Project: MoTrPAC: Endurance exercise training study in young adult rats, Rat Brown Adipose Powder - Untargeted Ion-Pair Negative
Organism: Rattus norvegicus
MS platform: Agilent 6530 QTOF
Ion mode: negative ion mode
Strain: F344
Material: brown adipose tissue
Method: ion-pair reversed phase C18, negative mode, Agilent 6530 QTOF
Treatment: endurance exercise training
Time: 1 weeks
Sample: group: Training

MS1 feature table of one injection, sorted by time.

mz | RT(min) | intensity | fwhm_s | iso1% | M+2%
448.196 | 2.23 | 8.4e3 | 6 | - | -
354.082 | 2.23 | 6.6e3 | 11 | - | -
583.299 | 2.23 | 5.9e3 | 7 | - | -
427.101 | 2.23 | 5.8e3 | 10 | 27 | 59
405.105 | 2.23 | 5.4e3 | 10 | - | -
580.170 | 2.23 | 4.9e3 | 9 | 34 | -
536.209 | 2.23 | 4.7e3 | 5 | - | -
651.249 | 2.23 | 4.5e3 | 7 | 37 | 57
451.163 | 2.23 | 4.1e3 | 8 | - | -
520.154 | 2.23 | 3.8e3 | 8 | - | -
548.154 | 2.23 | 3.7e3 | 9 | - | -
689.285 | 2.23 | 3.7e3 | 6 | - | -
457.180 | 2.23 | 3.6e3 | 13 | - | -
424.092 | 2.23 | 3.3e3 | 6 | - | -
473.060 | 2.23 | 3.3e3 | 13 | - | -
467.047 | 2.23 | 3.2e3 | 15 | - | -
519.118 | 2.23 | 2.8e3 | 6 | - | -
349.117 | 2.23 | 2.5e3 | 7 | - | -
202.048 | 2.23 | 2.5e3 | 11 | - | -
715.281 | 2.23 | 2.5e3 | 8 | - | -
501.141 | 2.23 | 2.4e3 | 8 | - | -
469.135 | 2.25 | 3.9e3 | 9 | 44 | 49
250.952 | 2.25 | 3.5e3 | 10 | - | -
507.161 | 2.25 | 3.1e3 | 7 | - | -
551.139 | 2.25 | 3.0e3 | 13 | - | -
449.083 | 2.25 | 2.6e3 | 8 | 44 | -
533.167 | 2.26 | 2.8e3 | 11 | - | -
400.058 | 2.26 | 2.6e3 | 8 | - | -
325.041 | 2.28 | 7.0e3 | 10 | - | -
236.003 | 2.28 | 3.7e3 | 14 | - | -
398.062 | 2.28 | 3.2e3 | 13 | - | -
480.984 | 2.30 | 4.5e3 | 4 | - | -
326.988 | 2.30 | 3.4e3 | 8 | - | -
456.997 | 2.30 | 3.3e3 | 7 | - | -
380.091 | 2.30 | 3.1e3 | 12 | - | -
299.006 | 2.31 | 8.0e3 | 7 | - | -
534.085 | 2.31 | 4.2e3 | 8 | - | -
528.069 | 2.31 | 3.8e3 | 8 | - | -
371.083 | 2.31 | 3.1e3 | 20 | - | -
385.947 | 2.31 | 2.4e3 | 5 | - | -
388.052 | 2.33 | 9.4e3 | 25 | - | -
376.098 | 2.33 | 7.8e3 | 25 | - | -
770.189 | 2.33 | 2.8e3 | 21 | - | -
781.118 | 2.33 | 2.5e3 | 5 | - | -
610.084 | 2.33 | 2.5e3 | 10 | - | -
447.172 | 2.35 | 1.1e4 | 14 | - | -
523.156 | 2.35 | 1.0e4 | 21 | 24 | -
541.129 | 2.35 | 9.2e3 | 22 | - | -
499.067 | 2.35 | 3.9e3 | 20 | - | -
543.126 | 2.35 | 3.9e3 | 17 | - | -
424.141 | 2.35 | 3.5e3 | 15 | - | -
505.086 | 2.35 | 2.8e3 | 14 | - | -
294.095 | 2.36 | 9.5e3 | 23 | - | -
308.045 | 2.36 | 5.1e3 | 15 | - | -
676.233 | 2.36 | 4.5e3 | 11 | - | -
618.223 | 2.36 | 3.9e3 | 10 | - | -
588.212 | 2.36 | 3.8e3 | 11 | - | -
538.215 | 2.36 | 2.8e3 | 7 | - | -
670.118 | 2.36 | 2.8e3 | 11 | - | -
571.146 | 2.36 | 2.8e3 | 12 | - | -
457.125 | 2.36 | 2.7e3 | 13 | - | -
381.133 | 2.36 | 2.4e3 | 15 | - | -
665.302 | 2.38 | 1.2e4 | 9 | 32 | -
417.064 | 2.38 | 9.7e3 | 10 | 30 | -
132.924 | 2.38 | 9.3e3 | 16 | - | -
671.322 | 2.38 | 8.5e3 | 8 | 27 | -
270.005 | 2.38 | 8.2e3 | 11 | 23 | -
310.151 | 2.38 | 7.9e3 | 8 | - | -
423.083 | 2.38 | 7.9e3 | 10 | 32 | -
277.084 | 2.38 | 7.6e3 | 10 | - | -
383.143 | 2.38 | 6.2e3 | 10 | 33 | 37
600.249 | 2.38 | 5.8e3 | 11 | - | -
759.260 | 2.38 | 4.3e3 | 9 | - | -
594.134 | 2.38 | 4.2e3 | 8 | 42 | 48
446.193 | 2.38 | 4.1e3 | 7 | - | -
288.180 | 2.38 | 4.1e3 | 6 | - | -
748.414 | 2.38 | 3.8e3 | 6 | - | -
595.231 | 2.38 | 3.4e3 | 9 | - | -
723.219 | 2.38 | 3.3e3 | 8 | 46 | -
435.239 | 2.38 | 2.7e3 | 6 | - | -
585.107 | 2.38 | 2.5e3 | 8 | - | -
983.408 | 2.38 | 2.4e3 | 5 | - | -
459.125 | 2.40 | 1.2e4 | 12 | 26 | 39
754.349 | 2.40 | 1.2e4 | 6 | 35 | 42
380.176 | 2.40 | 1.2e4 | 8 | - | -
454.216 | 2.40 | 1.1e4 | 7 | - | -
742.396 | 2.40 | 1.1e4 | 6 | 28 | -
136.107 | 2.40 | 9.8e3 | 8 | - | -
595.338 | 2.40 | 9.6e3 | 6 | 28 | -
683.275 | 2.40 | 8.9e3 | 9 | 42 | 55
612.202 | 2.40 | 8.3e3 | 11 | 37 | 51
760.368 | 2.40 | 7.5e3 | 6 | 34 | 44
379.119 | 2.40 | 7.1e3 | 9 | - | -
435.037 | 2.40 | 6.4e3 | 10 | - | -
889.453 | 2.40 | 5.9e3 | 7 | 41 | -
452.211 | 2.40 | 5.9e3 | 5 | - | -
907.426 | 2.40 | 5.8e3 | 6 | 39 | 42
456.212 | 2.40 | 5.8e3 | 6 | - | -
576.159 | 2.40 | 5.7e3 | 9 | 39 | -
741.191 | 2.40 | 5.6e3 | 7 | - | -
836.352 | 2.40 | 5.5e3 | 8 | 48 | 57
549.214 | 2.40 | 5.5e3 | 10 | - | -
558.162 | 2.40 | 5.4e3 | 7 | - | -
371.187 | 2.40 | 5.3e3 | 10 | - | -
445.192 | 2.40 | 5.3e3 | 6 | - | -
730.359 | 2.40 | 5.1e3 | 6 | - | -
748.327 | 2.40 | 5.0e3 | 6 | - | -
677.255 | 2.40 | 5.0e3 | 7 | 38 | 55
605.285 | 2.40 | 4.9e3 | 7 | - | -
576.282 | 2.40 | 4.8e3 | 5 | - | -
368.077 | 2.40 | 4.8e3 | 12 | - | -
299.137 | 2.40 | 4.6e3 | 8 | - | -
524.264 | 2.40 | 4.6e3 | 10 | - | -
895.472 | 2.40 | 4.6e3 | 6 | - | -
689.295 | 2.40 | 4.5e3 | 8 | 38 | 39
110.025 | 2.40 | 4.4e3 | 13 | - | -
659.286 | 2.40 | 4.0e3 | 8 | - | -
913.443 | 2.40 | 3.8e3 | 6 | - | -
606.279 | 2.40 | 3.7e3 | 7 | - | -
599.270 | 2.40 | 3.6e3 | 6 | - | -
824.399 | 2.40 | 3.5e3 | 7 | - | -
901.403 | 2.40 | 3.5e3 | 6 | - | -
1060.502 | 2.40 | 3.4e3 | 4 | - | -
528.198 | 2.40 | 3.3e3 | 9 | - | -
588.316 | 2.40 | 3.3e3 | 4 | - | -
455.213 | 2.40 | 3.3e3 | 6 | - | -
380.127 | 2.40 | 3.2e3 | 6 | - | -
601.354 | 2.40 | 3.2e3 | 4 | - | -
758.360 | 2.40 | 3.1e3 | 5 | - | -
812.361 | 2.40 | 3.0e3 | 7 | - | -
752.345 | 2.40 | 3.0e3 | 6 | - | -
613.311 | 2.40 | 2.9e3 | 5 | - | -
680.269 | 2.40 | 2.8e3 | 5 | - | -
883.435 | 2.40 | 2.8e3 | 5 | - | -
200.057 | 2.40 | 2.8e3 | 12 | - | -
610.199 | 2.40 | 2.8e3 | 8 | - | -
681.273 | 2.40 | 2.8e3 | 8 | - | -
1054.483 | 2.40 | 2.7e3 | 4 | - | -
1066.523 | 2.40 | 2.6e3 | 4 | - | -
759.358 | 2.40 | 2.6e3 | 4 | - | -
410.080 | 2.40 | 2.5e3 | 8 | - | -
687.287 | 2.40 | 2.5e3 | 5 | - | -
441.257 | 2.40 | 2.5e3 | 6 | - | -
989.428 | 2.40 | 2.5e3 | 6 | - | -
743.188 | 2.40 | 2.4e3 | 8 | - | -
586.117 | 2.40 | 2.4e3 | 7 | - | -
607.292 | 2.41 | 1.2e4 | 7 | 38 | 56
306.050 | 2.41 | 1.2e4 | 21 | 20 | -
215.065 | 2.41 | 9.3e3 | 9 | - | -
588.113 | 2.41 | 9.0e3 | 9 | 38 | 50
570.142 | 2.41 | 6.7e3 | 10 | - | -
246.028 | 2.41 | 6.0e3 | 22 | - | -
818.379 | 2.41 | 5.4e3 | 8 | 47 | -
765.279 | 2.41 | 5.0e3 | 9 | - | -
432.031 | 2.41 | 4.8e3 | 7 | - | -
131.945 | 2.41 | 4.3e3 | 11 | - | -
303.043 | 2.41 | 4.2e3 | 11 | - | -
111.020 | 2.41 | 4.1e3 | 12 | - | -
218.110 | 2.41 | 4.1e3 | 13 | - | -
563.166 | 2.41 | 4.0e3 | 8 | - | -
830.331 | 2.41 | 3.9e3 | 8 | - | -
747.210 | 2.41 | 3.7e3 | 8 | - | -
453.199 | 2.41 | 3.7e3 | 8 | - | -
714.247 | 2.41 | 3.5e3 | 8 | - | -
527.194 | 2.41 | 3.4e3 | 7 | - | -
303.943 | 2.41 | 3.4e3 | 17 | - | -
437.037 | 2.41 | 3.3e3 | 5 | - | -
456.121 | 2.41 | 3.2e3 | 10 | - | -
1042.527 | 2.41 | 3.1e3 | 4 | - | -
753.328 | 2.41 | 3.1e3 | 8 | - | -
894.269 | 2.41 | 3.1e3 | 6 | 53 | 71
729.237 | 2.41 | 3.0e3 | 8 | - | -
670.215 | 2.41 | 3.0e3 | 11 | - | -
706.159 | 2.41 | 2.7e3 | 8 | - | -
677.340 | 2.41 | 2.6e3 | 6 | - | -
592.127 | 2.41 | 2.6e3 | 7 | - | -
487.088 | 2.41 | 2.6e3 | 10 | - | -
750.326 | 2.41 | 2.5e3 | 5 | - | -
767.277 | 2.41 | 2.5e3 | 9 | - | -
396.138 | 2.43 | 1.3e4 | 12 | 20 | -
594.229 | 2.43 | 9.6e3 | 11 | - | -
536.218 | 2.43 | 7.7e3 | 8 | 26 | -
561.170 | 2.43 | 6.2e3 | 9 | - | -
606.182 | 2.43 | 5.9e3 | 8 | - | -
118.928 | 2.43 | 4.6e3 | 14 | - | -
747.306 | 2.43 | 4.2e3 | 10 | - | -
378.125 | 2.43 | 3.8e3 | 10 | - | -
317.102 | 2.43 | 3.6e3 | 11 | - | -
741.288 | 2.43 | 3.1e3 | 8 | - | -
696.273 | 2.43 | 3.0e3 | 8 | - | -
173.962 | 2.43 | 2.6e3 | 8 | - | -
610.095 | 2.43 | 2.6e3 | 4 | - | -
841.263 | 2.43 | 2.5e3 | 11 | - | -
514.034 | 2.43 | 2.5e3 | 9 | - | -
114.934 | 2.45 | 7.2e3 | 14 | - | -
535.109 | 2.45 | 4.8e3 | 13 | - | -
390.050 | 2.45 | 4.8e3 | 17 | - | -
517.138 | 2.45 | 4.6e3 | 12 | - | -
517.040 | 2.45 | 4.4e3 | 17 | 41 | 48
694.207 | 2.45 | 4.3e3 | 12 | - | -
